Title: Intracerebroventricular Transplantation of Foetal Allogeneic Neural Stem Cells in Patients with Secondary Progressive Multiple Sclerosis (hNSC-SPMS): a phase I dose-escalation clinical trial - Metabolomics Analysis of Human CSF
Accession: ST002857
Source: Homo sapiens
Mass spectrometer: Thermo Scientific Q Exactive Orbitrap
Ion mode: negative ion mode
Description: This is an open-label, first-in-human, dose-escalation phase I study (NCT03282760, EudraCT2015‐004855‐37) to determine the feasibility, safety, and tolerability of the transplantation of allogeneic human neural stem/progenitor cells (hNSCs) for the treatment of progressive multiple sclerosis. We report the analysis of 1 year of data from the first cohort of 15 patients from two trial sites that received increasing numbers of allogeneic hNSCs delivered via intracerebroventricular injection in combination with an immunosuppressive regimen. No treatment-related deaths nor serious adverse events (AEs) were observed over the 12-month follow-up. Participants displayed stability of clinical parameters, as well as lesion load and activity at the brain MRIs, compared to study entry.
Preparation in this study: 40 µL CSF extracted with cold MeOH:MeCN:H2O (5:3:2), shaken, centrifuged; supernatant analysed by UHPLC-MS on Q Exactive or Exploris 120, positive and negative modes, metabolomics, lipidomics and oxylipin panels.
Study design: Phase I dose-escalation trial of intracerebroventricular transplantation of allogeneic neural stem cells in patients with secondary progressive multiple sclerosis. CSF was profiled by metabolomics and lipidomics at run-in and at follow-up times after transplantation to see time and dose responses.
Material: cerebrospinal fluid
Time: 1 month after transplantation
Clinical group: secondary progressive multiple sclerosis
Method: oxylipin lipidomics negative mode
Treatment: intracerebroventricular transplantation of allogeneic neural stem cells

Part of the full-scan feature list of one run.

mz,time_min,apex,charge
635.426,5.01,4.7e4,1
727.444,5.01,4.3e4,-
526.091,5.01,3.4e4,1
389.059,5.01,3.2e4,-
303.989,5.01,2.5e4,-
229.965,5.01,2.4e4,-
585.449,5.01,2.3e4,-
391.092,5.01,2.2e4,-
551.112,5.01,2.2e4,-
567.143,5.01,2.1e4,-
283.264,5.02,1.2e5,1
544.386,5.02,1.1e5,1
446.161,5.02,5.3e4,-
627.496,5.02,2.8e4,1
566.347,5.02,2.9e5,1
347.244,5.02,1.4e5,1
227.201,5.02,6.3e4,-
299.202,5.02,5.9e4,-
337.215,5.02,5.6e4,-
256.236,5.02,3.9e4,-
451.059,5.02,3.7e4,-
351.252,5.02,2.6e4,-
634.334,5.03,3.6e4,-
452.278,5.03,2.9e4,-
556.318,5.03,2.9e4,-
506.325,5.03,2.3e4,-
116.920,5.03,2.3e4,-
112.984,5.04,3.1e5,-
226.006,5.04,1.4e5,1
227.004,5.04,1.2e5,-
653.407,5.04,6.5e4,1
674.129,5.04,3.9e4,1
291.016,5.04,2.5e4,-
208.976,5.04,2.3e4,-
647.110,5.04,3.3e5,1
509.101,5.04,1.5e5,1
613.075,5.04,6.7e4,1
307.047,5.04,6.1e4,-
281.249,5.04,3.0e4,-
316.075,5.04,3.0e4,-
233.028,5.04,3.0e4,-
159.009,5.04,2.7e4,-
701.165,5.04,2.7e4,-
429.286,5.04,2.5e4,-
316.057,5.04,2.3e4,-
611.133,5.04,2.3e4,-
174.001,5.04,2.2e4,-
356.187,5.04,2.1e4,-
523.062,5.05,3.1e5,1
569.068,5.05,1.7e5,1
593.123,5.05,9.7e4,3
655.160,5.05,8.6e4,1
559.039,5.05,7.7e4,1
135.044,5.05,5.5e4,-
743.140,5.05,5.0e4,-
594.123,5.05,4.4e4,3
227.165,5.05,4.4e4,-
730.179,5.05,3.8e4,1
745.139,5.05,3.0e4,-
134.046,5.05,2.7e4,-
595.121,5.05,2.6e4,-
213.149,5.06,6.8e4,-
173.117,5.06,4.2e4,-
233.154,5.06,3.8e4,-
342.265,5.06,2.9e4,-
191.107,5.06,2.2e4,-
150.001,5.07,2.1e4,-
483.041,5.08,2.2e5,1
537.096,5.08,8.1e4,1
299.259,5.08,5.8e4,-
729.179,5.08,5.3e4,-
502.375,5.08,4.1e4,-
201.113,5.08,3.2e4,-
215.128,5.08,3.0e4,-
487.036,5.08,2.2e4,-
133.040,5.08,2.2e4,-
146.982,5.08,7.5e4,-
173.081,5.08,5.7e4,-
508.031,5.08,2.8e4,-
531.318,5.09,1.0e5,1
699.077,5.09,1.4e5,1
597.081,5.09,1.2e5,1
255.197,5.09,4.3e4,-
744.141,5.09,3.0e4,-
602.089,5.10,2.4e5,1
653.086,5.10,9.8e4,1
561.057,5.10,8.0e4,1
306.961,5.10,7.3e4,-
643.058,5.10,3.9e4,1
449.313,5.10,3.8e4,-
582.049,5.10,3.5e4,-
539.012,5.10,3.5e4,-
639.128,5.10,3.3e4,-
638.126,5.10,2.9e4,-
624.109,5.10,2.8e4,-
234.921,5.10,2.7e4,-
169.086,5.10,2.5e4,-
227.129,5.10,2.3e4,-
625.127,5.10,2.3e4,-
320.977,5.10,2.1e4,-
453.037,5.11,2.8e5,1
539.094,5.11,2.5e5,1
232.924,5.11,2.3e5,-
347.011,5.11,2.3e5,1
671.100,5.11,2.1e5,1
350.970,5.11,1.6e5,1
274.972,5.11,1.3e5,-
418.959,5.11,1.2e5,1
731.067,5.11,1.1e5,1
491.090,5.11,1.0e5,1
305.964,5.11,1.0e5,-
627.109,5.11,7.5e4,1
615.110,5.11,5.9e4,1
564.344,5.11,5.7e4,-
581.048,5.11,5.0e4,-
644.142,5.11,4.9e4,1
527.021,5.11,4.8e4,-
448.046,5.11,4.8e4,-
641.017,5.11,4.2e4,-
233.924,5.11,3.6e4,-
490.998,5.11,3.5e4,-
187.133,5.11,3.3e4,-
642.017,5.11,3.2e4,-
317.019,5.11,3.1e4,-
563.036,5.11,2.5e4,-
534.021,5.11,2.3e4,-
509.011,5.11,3.3e5,1
465.056,5.11,1.5e5,1
507.002,5.11,1.5e5,1
667.049,5.11,1.0e5,1
240.064,5.11,8.4e4,-
589.070,5.11,3.8e4,1
478.294,5.11,3.4e4,-
533.005,5.11,3.0e4,-
700.983,5.11,2.4e4,-
662.057,5.11,2.4e4,-
635.037,5.12,3.3e5,1
645.066,5.12,1.8e5,1
315.058,5.12,1.5e5,-
701.428,5.12,7.7e4,1
393.017,5.12,7.5e4,-
604.087,5.12,6.8e4,1
643.141,5.12,6.6e4,-
689.093,5.12,3.6e4,-
389.059,5.12,3.1e4,-
342.959,5.12,2.6e4,-
278.930,5.12,2.3e4,-
649.108,5.12,1.1e5,1
648.110,5.12,9.2e4,-
623.126,5.12,8.5e4,1
725.324,5.12,8.2e4,1
691.399,5.12,5.2e4,1
351.221,5.12,4.4e4,-
701.165,5.12,4.0e4,-
611.133,5.12,3.2e4,-
525.042,5.12,2.8e4,-
528.021,5.12,2.8e4,-
316.057,5.12,2.5e4,-
659.028,5.13,1.4e5,1
647.110,5.13,1.4e5,-
698.287,5.13,5.3e4,-
713.053,5.13,2.9e4,1
363.221,5.13,5.0e4,-
253.217,5.13,3.2e4,-
360.974,5.13,2.2e4,-
415.147,5.14,3.6e4,-
257.212,5.14,2.6e4,-
369.141,5.15,8.7e4,1
333.138,5.15,7.7e4,-
229.144,5.15,2.8e4,-
583.257,5.15,1.9e5,1
605.239,5.15,3.0e4,-
353.216,5.15,2.6e4,-
524.336,5.15,2.1e4,-
613.076,5.17,7.9e4,1
375.025,5.17,6.0e4,1
553.037,5.17,3.5e4,1
573.091,5.18,6.6e4,-
357.014,5.19,3.2e5,1
431.123,5.19,4.1e4,1
575.089,5.19,3.6e4,1
477.370,5.19,3.3e4,-
597.081,5.20,2.4e5,1
271.228,5.20,1.2e5,1
559.039,5.20,9.0e4,1
643.087,5.20,8.8e4,1
633.058,5.20,6.2e4,1
433.011,5.20,5.5e4,1
299.259,5.20,5.5e4,-
569.068,5.20,4.2e4,1
153.066,5.20,2.3e4,-
321.211,5.20,1.2e5,1
531.318,5.22,6.2e4,1
733.137,5.22,1.4e5,1
723.108,5.22,6.3e4,1
694.431,5.22,2.7e4,1
513.088,5.24,2.3e4,-
573.091,5.25,1.6e5,-
575.088,5.25,1.0e5,-
475.364,5.25,3.5e4,-
